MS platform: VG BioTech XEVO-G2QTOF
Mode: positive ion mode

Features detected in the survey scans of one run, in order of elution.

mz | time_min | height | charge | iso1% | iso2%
497.268 | 8.06 | 1.5e2 | - | - | -
224.169 | 8.07 | 2.5e2 | - | - | -
295.225 | 8.07 | 2.3e2 | - | - | -
139.986 | 8.08 | 2.3e2 | - | - | -
223.987 | 8.08 | 1.9e2 | - | - | -
453.265 | 8.08 | 1.8e2 | - | - | -
90.509 | 8.08 | 1.7e2 | - | - | -
94.043 | 8.08 | 1.7e2 | - | - | -
469.257 | 8.08 | 1.2e2 | - | - | -
224.162 | 8.09 | 1.9e2 | - | - | -
624.289 | 8.09 | 1.1e2 | - | - | -
110.020 | 8.09 | 2.5e2 | - | - | -
129.126 | 8.10 | 1.7e2 | - | - | -
91.503 | 8.10 | 1.5e2 | - | - | -
169.083 | 8.10 | 1.5e2 | - | - | -
141.960 | 8.10 | 1.2e2 | - | - | -
90.505 | 8.10 | 4.1e2 | - | - | -
281.251 | 8.10 | 2.4e2 | - | - | -
130.966 | 8.10 | 1.2e2 | - | - | -
267.175 | 8.11 | 2.8e2 | - | - | -
213.188 | 8.11 | 1.6e2 | - | - | -
468.235 | 8.11 | 1.2e2 | - | - | -
131.533 | 8.12 | 1.4e2 | - | - | -
279.235 | 8.12 | 1.2e2 | - | - | -
158.961 | 8.12 | 4.0e2 | - | - | -
523.213 | 8.12 | 2.5e2 | - | - | -
148.058 | 8.13 | 3.6e2 | - | - | -
500.344 | 8.13 | 2.1e2 | - | - | -
115.963 | 8.13 | 1.2e2 | - | - | -
151.032 | 8.13 | 1.2e2 | - | - | -
184.984 | 8.14 | 3.1e2 | - | - | -
468.244 | 8.14 | 2.7e2 | - | - | -
251.140 | 8.14 | 1.5e2 | - | - | -
269.189 | 8.14 | 1.4e2 | - | - | -
472.307 | 8.14 | 1.8e2 | - | - | -
199.166 | 8.14 | 1.2e2 | - | - | -
139.988 | 8.15 | 3.3e2 | - | - | -
500.335 | 8.15 | 3.0e2 | - | - | -
224.164 | 8.15 | 3.0e2 | - | - | -
267.169 | 8.15 | 2.4e2 | - | - | -
186.984 | 8.15 | 1.6e2 | - | - | -
265.156 | 8.15 | 2.0e2 | - | - | -
451.230 | 8.15 | 1.9e2 | - | - | -
269.191 | 8.15 | 1.8e2 | - | - | -
437.255 | 8.15 | 1.7e2 | - | - | -
171.150 | 8.15 | 1.2e2 | - | - | -
297.240 | 8.16 | 1.7e2 | - | - | -
283.164 | 8.16 | 1.6e2 | - | - | -
158.959 | 8.16 | 3.2e2 | - | - | -
472.297 | 8.16 | 2.5e2 | - | - | -
112.518 | 8.16 | 2.4e2 | - | - | -
498.327 | 8.17 | 3.7e2 | - | - | -
438.262 | 8.17 | 1.8e2 | - | - | -
131.536 | 8.17 | 1.5e2 | - | - | -
453.268 | 8.17 | 4.0e2 | - | - | -
419.262 | 8.17 | 1.5e2 | - | - | -
283.175 | 8.18 | 1.8e2 | - | - | -
498.311 | 8.18 | 1.8e2 | - | - | -
223.995 | 8.18 | 1.4e2 | - | - | -
102.033 | 8.18 | 1.2e2 | - | - | -
156.990 | 8.18 | 1.6e2 | - | - | -
470.285 | 8.18 | 1.3e2 | - | - | -
435.255 | 8.18 | 3.4e2 | - | - | -
514.321 | 8.19 | 4.0e2 | - | - | -
439.282 | 8.19 | 2.9e2 | - | - | -
113.018 | 8.19 | 2.2e2 | - | - | -
142.126 | 8.19 | 2.0e2 | - | - | -
267.180 | 8.19 | 1.4e2 | - | - | -
507.213 | 8.19 | 1.4e2 | - | - | -
307.227 | 8.19 | 1.5e2 | - | - | -
325.237 | 8.20 | 3.3e2 | - | - | -
265.164 | 8.20 | 2.3e2 | - | - | -
233.192 | 8.20 | 1.8e2 | - | - | -
454.267 | 8.20 | 1.5e2 | - | - | -
451.242 | 8.20 | 1.5e2 | - | - | -
486.288 | 8.20 | 3.5e2 | - | - | -
112.521 | 8.20 | 1.8e2 | - | - | -
186.981 | 8.20 | 2.4e2 | - | - | -
281.255 | 8.20 | 1.9e2 | - | - | -
525.253 | 8.20 | 1.9e2 | - | - | -
91.508 | 8.20 | 1.4e2 | - | - | -
471.269 | 8.23 | 1.2e2 | - | - | -
223.989 | 8.23 | 2.4e2 | - | - | -
611.155 | 8.23 | 1.6e2 | - | - | -
269.187 | 8.24 | 2.3e2 | - | - | -
199.170 | 8.24 | 1.5e2 | - | - | -
130.967 | 8.24 | 1.4e2 | - | - | -
111.521 | 8.24 | 3.3e2 | - | - | -
415.219 | 8.24 | 1.4e2 | - | - | -
151.035 | 8.25 | 1.4e2 | - | - | -
158.002 | 8.25 | 1.2e2 | - | - | -
143.960 | 8.25 | 1.2e2 | - | - | -
102.033 | 8.25 | 1.4e2 | - | - | -
148.063 | 8.25 | 1.3e2 | - | - | -
184.985 | 8.26 | 4.6e2 | - | - | -
90.501 | 8.26 | 2.2e2 | - | - | -
483.247 | 8.26 | 2.1e2 | - | - | -
449.235 | 8.26 | 1.9e2 | - | - | -
110.020 | 8.26 | 3.2e2 | - | - | -
490.313 | 8.26 | 1.8e2 | - | - | -
437.268 | 8.26 | 1.7e2 | - | - | -
279.232 | 8.27 | 2.1e2 | - | - | -
130.050 | 8.27 | 1.8e2 | - | - | -
227.202 | 8.27 | 1.8e2 | - | - | -
158.967 | 8.27 | 1.5e2 | - | - | -
171.141 | 8.27 | 1.3e2 | - | - | -
147.931 | 8.27 | 1.6e2 | - | - | -
518.357 | 8.27 | 1.7e2 | - | - | -
139.988 | 8.28 | 3.4e2 | - | - | -
190.958 | 8.28 | 1.7e2 | - | - | -
149.931 | 8.28 | 1.5e2 | - | - | -
91.503 | 8.29 | 2.6e2 | - | - | -
169.085 | 8.29 | 2.2e2 | - | - | -
251.206 | 8.29 | 1.6e2 | - | - | -
611.171 | 8.29 | 1.2e2 | - | - | -
224.166 | 8.29 | 2.5e2 | - | - | -
156.988 | 8.29 | 1.9e2 | - | - | -
131.533 | 8.29 | 1.6e2 | - | - | -
94.045 | 8.30 | 2.3e2 | - | - | -
297.242 | 8.31 | 2.1e2 | - | - | -
94.545 | 8.31 | 1.5e2 | - | - | -
111.117 | 8.31 | 1.6e2 | - | - | -
91.506 | 8.31 | 1.5e2 | - | - | -
199.167 | 8.32 | 1.8e2 | - | - | -
419.257 | 8.32 | 5.8e2 | - | - | -
611.162 | 8.32 | 2.1e2 | - | - | -
188.955 | 8.32 | 2.0e2 | - | - | -
439.287 | 8.32 | 1.4e2 | - | - | -
381.083 | 8.33 | 1.4e2 | - | - | -
90.506 | 8.33 | 3.7e2 | - | - | -
142.127 | 8.33 | 2.3e2 | - | - | -
186.984 | 8.33 | 1.6e2 | - | - | -
184.987 | 8.33 | 3.3e2 | - | - | -
500.334 | 8.33 | 1.8e2 | - | - | -
279.237 | 8.33 | 1.5e2 | - | - | -
102.033 | 8.33 | 1.5e2 | - | - | -
420.261 | 8.34 | 1.2e2 | - | - | -
151.033 | 8.35 | 1.7e2 | - | - | -
279.227 | 8.35 | 1.6e2 | - | - | -
113.020 | 8.35 | 1.3e2 | - | - | -
500.349 | 8.35 | 1.8e2 | - | - | -
163.038 | 8.35 | 1.4e2 | - | - | -
131.530 | 8.35 | 1.1e2 | - | - | -
281.246 | 8.35 | 2.5e2 | - | - | -
437.263 | 8.35 | 2.0e2 | - | - | -
171.151 | 8.35 | 1.2e2 | - | - | -
111.522 | 8.36 | 3.0e2 | - | - | -
297.239 | 8.36 | 2.7e2 | - | - | -
353.207 | 8.36 | 1.2e2 | - | - | -
261.221 | 8.36 | 2.1e2 | - | - | -
153.126 | 8.36 | 1.9e2 | - | - | -
169.979 | 8.36 | 1.4e2 | - | - | -
227.203 | 8.36 | 1.3e2 | - | - | -
223.991 | 8.36 | 1.2e2 | - | - | -
715.326 | 8.37 | 1.9e2 | - | - | -
453.261 | 8.37 | 2.1e2 | - | - | -
267.180 | 8.37 | 2.1e2 | - | - | -
437.277 | 8.37 | 2.0e2 | - | - | -
497.313 | 8.37 | 1.8e2 | - | - | -
694.397 | 8.37 | 1.3e2 | - | - | -
149.928 | 8.37 | 1.1e2 | - | - | -
367.152 | 8.38 | 3.3e2 | - | - | -
94.045 | 8.38 | 2.7e2 | - | - | -
139.991 | 8.38 | 2.0e2 | - | - | -
147.929 | 8.38 | 1.4e2 | - | - | -
295.227 | 8.38 | 1.3e2 | - | - | -
128.108 | 8.38 | 1.1e2 | - | - | -
102.032 | 8.40 | 1.8e2 | - | - | -
163.042 | 8.40 | 1.8e2 | - | - | -
128.951 | 8.40 | 1.6e2 | - | - | -
109.521 | 8.40 | 1.4e2 | - | - | -
443.324 | 8.40 | 1.3e2 | - | - | -
99.511 | 8.40 | 1.3e2 | - | - | -
142.123 | 8.41 | 3.9e2 | - | - | -
224.164 | 8.41 | 3.3e2 | - | - | -
350.177 | 8.41 | 2.2e2 | 2 | 66 | -
151.038 | 8.41 | 1.4e2 | - | - | -
335.258 | 8.41 | 1.9e2 | - | - | -
367.656 | 8.41 | 1.4e2 | - | - | -
156.993 | 8.41 | 1.3e2 | - | - | -
335.197 | 8.41 | 1.2e2 | - | - | -
279.229 | 8.42 | 2.0e2 | - | - | -
267.175 | 8.42 | 1.7e2 | - | - | -
188.959 | 8.42 | 1.5e2 | - | - | -
269.212 | 8.42 | 1.3e2 | - | - | -
91.504 | 8.42 | 2.1e2 | - | - | -
90.506 | 8.43 | 3.8e2 | - | - | -
147.933 | 8.43 | 1.6e2 | - | - | -
182.966 | 8.43 | 1.4e2 | - | - | -
177.054 | 8.43 | 1.2e2 | - | - | -
184.985 | 8.43 | 6.0e2 | - | - | -
213.180 | 8.43 | 1.2e2 | - | - | -
186.958 | 8.44 | 1.5e2 | - | - | -
140.995 | 8.44 | 1.7e2 | - | - | -
113.016 | 8.45 | 2.7e2 | - | - | -
190.961 | 8.45 | 1.6e2 | - | - | -
342.299 | 8.45 | 1.6e2 | - | - | -
89.505 | 8.45 | 1.5e2 | - | - | -
110.021 | 8.45 | 1.5e2 | - | - | -
182.961 | 8.45 | 1.4e2 | - | - | -
